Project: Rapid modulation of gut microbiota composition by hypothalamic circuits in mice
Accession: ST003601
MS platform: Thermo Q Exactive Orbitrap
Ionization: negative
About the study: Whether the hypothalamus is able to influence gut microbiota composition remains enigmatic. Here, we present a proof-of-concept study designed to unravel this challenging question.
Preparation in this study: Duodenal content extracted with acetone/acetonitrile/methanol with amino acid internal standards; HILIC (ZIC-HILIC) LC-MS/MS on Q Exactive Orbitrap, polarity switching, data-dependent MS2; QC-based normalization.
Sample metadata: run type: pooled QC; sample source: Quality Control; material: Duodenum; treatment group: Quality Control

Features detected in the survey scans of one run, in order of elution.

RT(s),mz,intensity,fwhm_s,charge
231,194.1042,2.9e4,39,-
231,399.2758,2.8e4,33,-
231,70.9484,2.1e4,33,-
234,194.9975,1.7e5,16,-
234,313.0864,4.2e4,20,-
234,497.9933,3.6e4,43,-
238,499.3307,1.1e5,29,-
238,498.3494,9.1e4,33,-
238,201.0234,7.5e4,16,-
238,479.1489,6.9e4,13,-
238,334.0966,4.8e4,39,-
238,124.8263,4.8e4,36,-
238,717.4734,3.2e4,29,-
241,498.3192,4.5e5,43,-
241,329.0305,1.2e5,20,-
241,337.0388,5.8e4,16,-
241,349.1506,5.4e4,20,-
241,543.2776,5.4e4,13,-
241,151.0080,4.4e4,13,-
241,172.0988,3.2e4,85,-
241,144.0676,2.5e4,29,-
241,303.0835,2.3e4,20,-
244,484.2736,1.9e5,23,1
244,212.9798,3.8e4,49,-
247,128.0704,1.1e5,20,-
247,394.1542,1.1e5,16,-
247,226.0033,8.7e4,13,-
247,507.2226,8.1e4,23,-
247,303.0179,5.7e4,13,-
247,182.9736,4.7e4,59,-
247,237.0441,4.2e4,33,-
247,249.0550,3.8e4,23,-
247,79.9564,2.8e4,68,-
251,182.9978,3.1e5,65,-
251,512.2288,1.5e5,20,-
251,176.0572,1.5e5,16,-
251,163.0081,1.3e5,13,-
251,126.9304,5.1e4,193,-
254,769.5050,7.8e4,26,1
254,209.0672,7.1e4,39,-
254,204.0884,5.2e4,13,-
254,179.0360,5.1e4,23,-
254,527.2676,4.9e4,42,-
254,91.0189,4.2e4,49,-
254,90.0104,2.5e4,23,-
257,373.1732,2.3e5,16,1
257,556.3321,1.8e5,16,1
257,494.3121,1.7e5,19,1
257,199.0383,7.8e4,39,-
257,478.2111,6.3e4,16,-
257,236.0530,5.8e4,13,-
257,716.3827,4.4e4,13,-
257,136.9754,3.2e4,58,-
257,121.0420,2.6e4,26,-
260,494.2577,6.8e5,23,1
260,134.0485,5.4e5,16,-
260,280.0784,5.2e5,16,-
260,103.0047,5.1e5,45,-
260,253.0598,3.4e5,16,-
260,106.0422,2.6e5,13,-
260,208.0290,2.2e5,13,-
260,173.0575,2.1e5,16,-
260,528.2623,1.9e5,23,-
260,261.1089,1.6e5,16,-
260,183.0052,1.2e5,26,-
260,191.0570,1.2e5,13,-
260,255.0568,1.1e5,16,-
260,436.1686,9.6e4,13,-
260,206.0465,8.9e4,13,-
260,416.1928,8.4e4,13,-
260,771.5212,6.9e4,19,1
260,140.0113,6.3e4,75,-
260,310.1770,6.1e4,13,-
260,137.0004,6.0e4,78,-
260,318.1458,5.8e4,13,-
260,122.0261,5.3e4,20,-
260,136.0163,4.9e4,118,-
260,145.0154,4.6e4,13,-
260,376.1439,3.6e4,29,-
260,389.1459,3.5e4,16,-
260,127.0525,3.1e4,45,-
260,169.0152,3.1e4,39,-
260,146.0371,3.0e4,16,-
260,166.0518,2.6e4,13,-
260,453.2858,2.2e4,19,-
264,329.0852,5.3e5,13,1
264,773.5370,4.0e5,23,1
264,329.1027,3.3e5,19,1
264,304.0631,3.0e5,13,-
264,266.0889,1.3e5,13,-
264,439.1610,1.0e5,26,-
264,167.0360,9.5e4,13,-
264,229.0097,8.7e4,39,-
264,186.0781,8.5e4,29,-
264,112.9910,7.2e4,58,-
264,647.3444,4.9e4,55,-
264,377.1456,4.7e4,16,-
264,115.0162,4.6e4,16,-
264,162.8951,3.9e4,16,-
264,171.9481,2.5e4,16,-
264,160.0625,2.3e4,23,-
264,128.9303,2.2e4,13,-
267,554.3162,6.2e5,23,1
267,745.5035,4.9e5,26,1
267,218.0673,4.0e5,16,-
267,775.5505,1.9e5,26,1
267,251.0595,1.4e5,19,-
267,130.0522,1.2e5,26,-
267,200.0321,1.1e5,13,-
267,351.1159,1.1e5,26,-
267,371.1934,9.3e4,23,-
267,376.1185,7.8e4,16,-
267,521.2386,7.1e4,19,-
267,183.0555,6.7e4,203,-
267,328.1515,4.7e4,23,-
267,339.2001,4.3e4,45,-
267,220.9766,4.3e4,16,-
267,885.5541,4.1e4,39,-
267,392.1749,3.9e4,16,-
267,125.0368,3.3e4,23,-
267,403.1976,3.2e4,29,-
267,129.9374,3.0e4,42,-
267,68.0142,2.9e4,45,-
267,83.0602,2.4e4,13,-
270,229.0062,2.1e5,52,-
270,422.1530,8.3e4,23,-
270,511.2548,8.3e4,32,-
270,761.5365,4.7e4,19,-
270,94.9726,2.7e4,49,-
270,94.0166,2.7e4,32,-
270,168.9903,2.5e4,36,-
273,180.9822,5.5e5,19,-
273,198.0274,2.8e5,13,-
273,225.0633,2.4e5,16,-
273,282.0663,2.2e5,16,-
273,330.0240,1.5e5,32,-
273,359.1574,1.5e5,19,-
273,255.0097,1.3e5,45,-
273,324.0965,1.0e5,26,-
273,203.0196,9.9e4,16,-
273,270.1453,8.0e4,23,-
273,310.9318,7.6e4,62,-
273,92.0258,6.7e4,13,-
273,191.0026,4.1e4,13,-
273,229.0889,3.9e4,26,-
273,529.2648,3.8e4,42,-
273,183.0190,3.8e4,42,-
273,306.1223,3.7e4,13,-
273,154.0270,3.5e4,58,-
273,182.9656,3.5e4,36,-
273,132.9861,2.8e4,36,-
273,767.5464,2.5e4,26,-
276,273.0199,6.6e5,52,-
276,245.9841,4.5e5,45,-
276,288.1199,2.4e5,19,-
276,228.9851,2.2e5,49,-
276,337.0389,1.7e5,26,-
276,156.0313,1.3e5,16,-
276,241.0469,1.0e5,16,-
276,226.0359,8.4e4,13,-
276,290.0812,8.3e4,19,-
276,499.2729,6.3e4,19,-
276,312.9290,5.3e4,42,-
276,401.1458,5.0e4,19,-
276,325.1842,5.0e4,91,-
276,385.2094,4.7e4,19,-
276,190.9294,4.3e4,62,-
276,304.0421,4.2e4,13,-
276,152.9970,3.9e4,127,-
276,243.0092,3.8e4,45,-
276,175.0619,2.7e4,29,-
280,119.0362,5.4e5,49,-
280,131.0361,5.1e5,29,-
280,263.0381,3.4e5,16,-
280,239.0774,3.4e5,19,-
280,71.0139,2.5e5,36,-
280,533.1650,2.0e5,26,1
280,113.0257,1.9e5,16,-
280,90.9809,1.7e5,72,-
280,276.9887,1.4e5,26,-
280,296.0810,1.2e5,29,-
280,278.9855,1.1e5,16,-
280,237.0255,1.1e5,59,-
280,101.0255,8.3e4,36,-
280,186.0418,8.2e4,29,-
280,308.0812,7.7e4,16,-
280,563.1773,4.2e4,13,-
280,543.2618,3.5e4,29,-
280,107.0374,3.2e4,45,-
283,66.0097,4.0e5,32,-
283,134.8959,1.7e5,26,-
283,132.0315,8.4e4,19,-
283,243.9922,7.1e4,23,-
283,204.0885,5.1e4,13,-
283,140.9874,4.7e4,75,-
283,143.0361,3.4e4,23,-
286,83.0255,3.3e5,52,-
286,570.3107,3.1e5,26,1
286,91.0281,1.4e5,52,-
286,163.0623,1.4e5,13,-
